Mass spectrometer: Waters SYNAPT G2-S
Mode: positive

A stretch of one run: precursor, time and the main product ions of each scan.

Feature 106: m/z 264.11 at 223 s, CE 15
over 40% | 246.106	228.096	210.086	144.077	132.078
10 to 40% | 204.108	174.980	133.083	114.069	85.041

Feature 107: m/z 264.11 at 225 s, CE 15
over 40% | 246.104	114.067	98.990
10 to 40% | 264.113	167.093	156.074	132.058	123.068	96.060	72.057

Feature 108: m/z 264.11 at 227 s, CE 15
over 40% | 246.103	228.094	174.090	164.943	150.067	132.078	114.078	86.073
10 to 40% | 156.076	96.058

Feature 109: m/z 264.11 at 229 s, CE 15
over 40% | 246.106	228.094	114.079	114.068	110.990
10 to 40% | 247.108	210.086	126.067	97.040	94.080

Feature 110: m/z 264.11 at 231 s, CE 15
over 40% | 210.087	133.088	120.056	110.075
10 to 40% | 219.084	167.091	141.087	97.067	93.046	80.055

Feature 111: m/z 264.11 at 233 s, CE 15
over 40% | 254.023	246.104	207.083	174.986	132.077	132.058	72.057
10 to 40% | 186.002	114.068	81.046

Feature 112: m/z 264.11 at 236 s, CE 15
over 40% | 246.104	228.095	210.084	144.972	138.067	132.077	114.067	110.073
10 to 40% | 147.066	144.077

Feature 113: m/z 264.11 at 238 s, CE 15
over 40% | 246.103	228.096	210.084	147.065	139.051	132.077	110.073	108.055
10 to 40% | 174.088	153.087

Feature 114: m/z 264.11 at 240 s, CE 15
over 40% | 246.107	228.092	210.083	185.107	144.079	132.076	109.064
10 to 40% | 133.083	97.043	55.030

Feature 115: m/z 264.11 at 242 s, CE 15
over 40% | 246.104	224.844	167.092	144.076	132.971	132.076	123.126	114.068	111.057	83.024

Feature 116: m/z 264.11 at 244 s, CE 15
over 40% | 246.105	210.087	132.079	122.072	114.069
10 to 40% | 228.115	220.015	174.087	85.040	80.062

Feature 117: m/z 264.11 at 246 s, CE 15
over 40% | 246.103	210.088	144.076	132.077	126.069	123.066
10 to 40% | 138.089	94.080	68.063	67.068
